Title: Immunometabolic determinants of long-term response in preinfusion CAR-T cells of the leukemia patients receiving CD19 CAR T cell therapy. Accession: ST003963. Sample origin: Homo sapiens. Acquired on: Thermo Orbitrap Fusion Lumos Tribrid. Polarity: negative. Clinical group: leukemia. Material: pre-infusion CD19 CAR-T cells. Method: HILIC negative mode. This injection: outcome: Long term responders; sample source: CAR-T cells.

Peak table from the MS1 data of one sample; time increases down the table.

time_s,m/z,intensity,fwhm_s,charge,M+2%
242,87.009,2.8e5,5,-,-
242,267.934,4.3e4,36,-,-
242,299.150,3.1e4,100,-,-
243,93.009,2.3e5,13,-,-
243,146.025,3.8e4,119,-,-
243,85.007,3.3e4,4,-,-
243,225.113,3.2e4,110,-,-
243,199.062,2.6e4,58,-,-
243,288.009,7.8e4,12,-,-
243,202.474,7.7e4,10,-,-
243,474.964,7.0e4,149,-,-
243,113.994,4.1e4,14,-,-
243,85.006,3.6e4,4,-,-
243,154.026,2.6e4,4,-,-
244,202.058,1.2e5,12,-,-
245,202.061,1.3e5,4,-,-
246,242.966,1.5e5,39,1,-
246,172.991,2.9e4,32,-,-
247,87.009,2.7e5,5,-,-
248,244.965,1.1e5,36,-,-
248,231.978,4.7e4,46,-,-
248,88.015,2.7e4,13,-,-
250,240.969,2.6e5,40,-,-
250,116.934,8.3e4,13,-,-
250,202.055,8.1e4,5,-,-
250,432.954,7.8e4,52,-,-
250,202.109,4.9e4,5,-,-
250,278.987,3.6e4,126,-,-
251,142.020,3.2e4,59,-,-
251,202.058,1.3e5,3,-,-
251,82.030,6.1e4,175,-,-
251,87.045,5.2e4,196,-,-
251,241.181,3.0e4,96,-,-
252,202.038,3.8e4,10,-,-
252,202.115,2.7e4,13,-,-
252,257.103,3.2e4,136,-,-
253,112.989,7.4e4,4,-,-
253,202.476,5.6e4,20,-,-
253,223.954,3.8e4,34,-,-
253,93.009,1.9e5,2,-,-
253,239.970,2.8e4,37,-,-
254,202.109,4.0e4,5,-,-
254,169.051,3.0e4,101,-,-
254,136.028,2.7e4,15,-,-
254,150.002,2.7e4,127,-,-
254,88.015,2.5e4,6,-,-
255,309.171,4.1e4,108,-,-
255,113.994,3.8e4,11,-,-
255,433.955,2.9e4,45,-,-
255,342.967,2.5e4,23,-,-
255,211.098,3.1e4,170,-,-
256,123.087,3.6e4,61,-,-
257,291.970,3.1e4,37,-,-
257,229.108,2.7e4,119,-,-
258,221.155,1.7e5,114,-,-
258,341.966,1.5e5,26,-,-
258,748.529,8.1e4,10,-,-
258,747.517,2.9e4,5,-,-
258,356.171,2.8e4,41,-,-
258,288.976,2.5e4,31,-,-
258,236.105,2.2e5,114,-,-
258,220.147,5.0e4,88,-,-
258,268.963,3.6e4,28,-,-
258,125.900,3.0e4,8,-,-
259,202.061,2.0e5,19,-,-
259,202.473,6.9e4,7,-,-
259,750.544,5.7e4,10,1,-
259,746.514,5.0e4,8,-,-
259,749.532,4.9e4,10,-,-
260,202.042,4.8e4,7,-,-
260,744.555,4.1e4,8,-,-
260,293.003,4.1e4,158,-,-
260,206.155,2.9e4,171,-,-
260,722.514,1.6e5,7,1,14
260,116.934,6.6e4,26,-,-
260,794.546,3.5e4,9,-,-
261,790.561,1.0e5,8,-,-
261,793.536,3.3e4,5,-,-
261,269.103,2.8e4,27,-,-
261,115.040,2.8e5,5,-,-
261,93.009,1.9e5,36,-,-
262,202.041,3.5e4,10,-,-
263,121.030,2.6e5,47,-,-
263,201.686,8.1e4,6,-,-
263,202.102,7.7e4,10,-,-
263,154.099,7.1e4,59,-,-
263,132.868,3.5e4,56,-,-
263,259.119,3.1e4,140,-,-
263,791.565,5.5e4,7,1,-
264,295.130,2.8e4,16,-,-
264,201.026,5.2e4,43,-,-
264,219.977,3.8e4,25,-,-
265,115.040,2.8e5,84,-,-
265,267.090,1.1e5,156,-,-
265,764.524,5.8e4,7,1,-
266,766.540,1.1e5,7,1,-
266,135.051,7.7e4,56,-,-
266,405.892,2.5e4,35,-,-
266,236.971,1.1e5,44,-,-
266,202.048,7.8e4,6,-,-
266,202.113,4.4e4,12,-,-
266,762.509,2.8e4,5,-,-
267,202.056,8.2e4,11,-,-
267,764.549,3.7e4,4,-,-
267,178.051,6.6e4,25,-,-
267,202.109,3.3e4,8,-,-
268,738.509,4.5e4,4,1,-
268,177.020,2.6e4,108,-,-
269,112.999,2.6e5,4,-,-
269,403.895,3.5e4,15,-,-
269,245.895,3.1e4,17,-,-
269,113.994,3.1e4,16,-,-
269,742.540,8.9e4,5,1,-
269,125.900,3.4e4,26,-,-
270,243.899,8.4e4,18,-,-
270,740.524,4.9e4,6,1,-
270,237.951,3.0e4,70,-,-
270,124.984,6.3e4,17,-,-
270,716.524,3.7e4,5,1,-
270,714.508,3.2e4,4,-,-
271,326.111,2.9e4,28,-,-
272,339.927,4.2e4,24,-,-
272,162.956,2.6e4,27,-,-
273,146.966,2.6e5,22,-,-
273,112.989,6.2e4,10,-,-
273,243.006,4.4e4,81,-,-
274,225.927,3.1e4,18,-,-
275,244.065,5.2e4,16,1,-
276,85.007,2.8e4,14,-,-
277,112.999,2.6e5,5,-,-
277,357.055,8.0e4,12,-,-
277,202.048,4.0e4,6,-,-
278,197.043,4.9e4,24,-,-
278,248.040,4.3e4,31,-,-
278,220.009,3.1e4,11,-,-
278,217.034,3.0e4,14,-,-
278,303.083,2.8e4,17,-,-
279,136.028,3.9e4,13,-,-
280,279.039,1.2e5,11,-,-
280,281.036,3.8e4,13,-,-
282,136.035,1.6e5,13,-,-
282,92.025,1.6e5,42,-,-
282,248.080,8.2e4,5,2,-
282,497.168,6.2e4,4,-,-
283,202.028,2.9e4,12,-,-
283,687.546,4.4e4,4,1,-
284,761.583,2.6e5,4,1,13
284,764.557,4.9e4,5,1,-
284,241.072,2.8e4,53,-,-
285,733.552,3.2e4,3,-,-
286,202.476,3.0e4,4,-,-
288,165.075,8.4e4,15,-,-
288,235.954,1.6e5,16,-,-
288,313.931,5.5e4,11,-,-
288,278.000,4.0e4,12,-,-
288,436.283,2.5e4,7,-,-
289,91.030,1.3e5,132,-,-
289,272.883,5.2e4,10,-,-
289,206.082,3.0e4,16,-,-
289,193.070,1.1e5,16,-,-
289,425.124,6.3e4,37,-,-
292,582.378,5.8e4,3,1,-
293,202.090,2.1e5,6,-,-
294,554.347,1.1e5,3,1,-
294,480.310,6.2e4,11,-,-
294,202.053,5.6e4,14,-,-
295,436.283,2.7e4,3,-,-
295,291.970,2.5e4,15,-,-
296,112.999,2.9e5,20,-,-
296,302.055,4.7e4,33,-,-
297,268.963,2.9e4,15,-,-
298,202.089,2.1e5,10,-,-
298,202.056,5.5e4,5,-,-
299,202.038,2.8e4,10,-,-
299,335.902,2.9e4,11,-,-
300,398.124,5.8e4,24,-,-
301,121.030,2.1e5,78,-,-
301,452.278,2.9e4,18,-,-
302,202.475,3.4e4,8,-,-
302,336.899,9.5e4,24,1,17
302,300.968,7.2e4,12,-,-
302,258.921,5.5e4,14,-,-
303,202.061,1.0e5,14,-,-
303,173.957,6.8e4,12,-,-
303,178.984,2.9e4,17,-,-
303,154.947,1.6e5,14,-,-
303,174.955,4.7e4,12,-,-
304,202.090,2.6e5,11,-,-
304,195.855,1.8e5,10,-,-
304,254.961,5.4e4,11,-,-
304,201.848,4.7e4,9,-,-
304,370.869,4.0e4,10,-,-
304,245.895,2.9e4,10,-,-
304,270.926,2.8e4,11,-,-
304,170.997,2.7e4,23,-,-
305,196.995,2.6e5,12,-,-
305,292.891,1.8e5,11,-,-
305,310.902,1.1e5,11,-,-
305,292.946,7.9e4,11,-,-
305,234.921,7.0e4,11,-,-
305,156.991,5.7e4,29,-,-
305,221.031,5.2e4,12,-,-
305,277.083,3.6e4,10,-,-
305,197.994,2.8e4,11,-,-
305,233.924,9.1e4,11,-,-
305,314.928,7.1e4,11,-,-
305,334.938,7.0e4,11,-,-
305,201.686,4.8e4,10,-,-
305,257.961,4.7e4,11,-,-
305,258.958,3.9e4,10,-,-
305,293.891,3.8e4,11,-,-
305,374.895,3.4e4,9,-,-
305,338.964,3.1e4,10,-,-
305,218.006,2.7e4,24,-,-
306,243.899,7.2e4,11,-,-
306,280.997,4.0e4,11,-,-
306,316.982,3.6e4,11,-,-
306,288.899,2.7e4,16,-,-
306,194.906,2.5e5,10,-,-
306,146.966,2.4e5,11,-,-
306,166.132,2.2e5,5,1,-
306,197.853,2.1e5,11,1,56
306,276.932,6.2e4,14,-,-
306,214.880,6.0e4,8,-,-
307,236.953,8.2e4,9,-,-
307,166.018,6.7e4,6,-,-
307,201.683,4.1e4,9,-,-
307,140.986,3.1e4,16,-,-
307,186.934,3.0e4,13,-,-
307,187.861,1.4e5,4,-,-
307,189.858,6.3e4,6,-,-
307,195.906,4.2e4,9,-,-
307,225.927,4.1e4,10,-,-
307,218.877,3.7e4,5,-,-
308,213.880,1.8e5,3,-,-
308,174.829,1.7e5,6,-,-
308,315.833,1.0e5,3,-,-
308,177.903,7.7e4,3,-,-
308,317.830,7.3e4,2,-,-
308,215.877,6.6e4,4,-,-
308,216.880,6.0e4,3,-,-
308,192.959,4.4e4,3,-,-
308,198.908,3.8e4,3,-,-
308,312.884,2.5e4,5,-,-
308,219.845,2.5e5,5,-,-
308,261.892,1.8e5,4,-,-
308,221.842,1.4e5,5,-,-
308,119.947,1.4e5,3,-,-
308,256.822,1.3e5,5,-,-
308,263.889,1.2e5,5,-,-
308,258.819,1.1e5,5,-,-
308,253.827,1.1e5,5,-,-
308,232.854,6.7e4,2,-,-
308,297.869,6.6e4,4,-,-
308,169.834,5.5e4,7,-,-
308,176.826,5.2e4,5,-,-
308,196.877,4.9e4,2,-,-
308,234.851,4.7e4,3,-,-
308,238.913,4.7e4,12,-,-
308,167.837,4.5e4,8,-,-
308,121.944,4.0e4,3,-,-
309,198.955,1.4e5,4,-,-
309,209.949,1.3e5,3,-,-
309,171.889,8.6e4,2,-,-
309,189.862,8.4e4,4,-,-
309,252.942,6.8e4,4,-,-
309,261.813,6.4e4,5,-,-
309,184.938,6.3e4,13,-,-
309,173.886,5.4e4,2,-,-
309,299.866,5.2e4,4,-,-
309,202.474,4.8e4,4,3,-
309,193.854,3.3e4,4,-,-
309,173.968,3.3e4,5,-,-
309,266.924,3.2e4,3,-,-
309,124.991,3.0e4,6,-,-
309,260.816,2.9e4,5,-,-
309,156.866,2.6e4,3,-,-
309,260.071,2.6e5,10,1,-
309,144.870,2.4e5,3,-,-
309,202.064,2.3e5,4,-,-
309,146.867,2.2e5,3,-,-
309,239.905,2.2e5,6,1,-
309,275.036,2.1e5,3,-,-
309,155.866,1.9e5,3,-,-
309,166.836,1.7e5,4,-,-
309,371.105,1.3e5,3,-,-
309,201.803,1.2e5,3,-,-
309,174.964,1.1e5,9,-,-
309,157.037,1.1e5,4,-,-
309,108.902,9.4e4,3,-,-
309,172.842,9.2e4,3,-,-
309,191.020,8.2e4,4,-,-
309,276.978,8.2e4,3,-,-
309,292.061,7.6e4,10,-,-
309,182.930,7.5e4,3,-,-
309,277.033,7.4e4,4,-,-
309,191.858,7.4e4,4,-,-
309,151.026,7.3e4,3,-,-
309,195.045,7.2e4,4,-,-
309,174.840,7.2e4,3,-,-
309,96.922,6.9e4,3,-,-
309,161.842,6.4e4,5,-,-
309,398.104,6.3e4,3,-,-
309,168.832,6.2e4,4,-,-
309,110.899,5.6e4,4,-,-
309,213.017,5.5e4,4,-,-
309,159.845,5.5e4,3,-,-
309,176.961,5.1e4,5,-,-
309,215.861,5.1e4,3,-,-
309,469.142,4.5e4,3,-,-
309,321.065,4.5e4,4,-,-
309,373.102,4.5e4,3,-,-
309,163.840,4.3e4,4,-,-
309,193.815,4.3e4,3,-,-
309,342.078,4.2e4,3,-,-
309,184.927,4.0e4,3,-,-
309,152.884,3.9e4,2,-,-
309,165.837,3.6e4,4,-,-
309,300.067,3.5e4,3,-,-
309,335.080,3.5e4,3,-,-
309,154.869,3.3e4,3,-,-
309,265.037,3.2e4,3,-,-
309,276.066,3.1e4,14,-,-
309,231.087,3.1e4,65,-,-
309,170.082,3.1e4,10,-,-
309,328.062,3.0e4,3,-,-
309,204.825,2.9e4,3,-,-
309,191.817,2.9e4,3,-,-
309,157.863,2.8e4,3,-,-
309,129.994,2.7e4,4,-,-
309,244.877,2.7e4,2,-,-
309,170.024,2.6e4,3,-,-
309,176.837,2.5e4,3,-,-
310,132.900,8.2e4,4,-,-
310,148.864,7.3e4,3,-,-
310,168.914,6.4e4,5,-,-
310,137.892,6.3e4,4,-,-
310,132.868,5.3e4,11,-,-
310,219.855,5.2e4,5,-,-
310,217.858,5.2e4,3,-,-
310,150.042,5.0e4,5,-,-
310,242.880,4.5e4,3,-,-
310,170.911,3.6e4,4,-,-
310,157.908,3.4e4,3,-,-
310,134.865,3.2e4,11,-,-
310,442.142,2.9e4,4,-,-
310,540.179,2.5e4,3,-,-
311,221.852,5.3e4,4,-,-
311,118.001,5.0e4,14,-,-
311,158.847,4.7e4,5,-,-
311,116.004,6.4e4,7,-,-
311,155.911,3.2e4,4,-,-
312,177.860,2.6e4,27,-,-
314,202.089,1.2e5,9,-,-
314,330.919,8.7e4,11,1,43
314,276.932,7.0e4,12,-,-
314,258.921,5.5e4,11,-,-
314,312.909,5.1e4,13,-,-
314,254.939,2.8e4,13,-,-
317,202.061,6.6e4,3,-,-
320,114.936,2.7e4,12,-,-
321,116.010,1.2e5,21,-,-
322,115.026,2.6e4,11,-,-
323,133.014,5.1e4,3,-,-
323,175.025,3.8e4,3,-,-
324,166.133,2.5e5,7,1,-
324,202.058,5.1e4,4,-,-
325,91.030,1.1e5,11,-,-
325,184.062,2.7e4,14,-,-
326,164.836,2.1e5,13,-,-
326,129.019,2.0e5,2,-,-
326,202.090,1.6e5,7,-,-
326,180.860,3.5e4,36,-,-
326,178.859,2.7e4,23,-,-
326,128.999,2.3e5,5,-,-
326,130.996,1.4e5,6,-,-
326,223.029,1.2e5,4,-,-
326,225.026,1.2e5,4,-,-
326,135.031,7.9e4,11,-,-
326,202.058,6.1e4,7,-,-
326,227.023,4.1e4,4,-,-
326,132.993,3.0e4,7,-,-
328,202.045,3.0e4,14,-,-
330,202.051,2.9e4,13,-,-
330,144.970,6.0e4,11,-,-
330,152.117,5.5e4,19,-,-
331,72.943,2.4e5,28,-,-
331,195.976,8.8e4,11,-,-
331,193.979,7.0e4,11,-,-
331,133.014,4.7e4,4,-,-
331,103.004,1.6e5,2,-,-
331,74.940,4.1e4,28,-,-
333,131.035,2.9e5,20,1,-
333,94.981,2.3e5,65,-,-
333,170.046,3.8e4,42,-,-
334,173.082,9.4e4,21,-,-
334,143.036,8.2e4,203,-,-
334,104.010,6.7e4,8,-,-
334,197.973,4.8e4,10,-,-
334,197.013,3.4e4,12,-,-
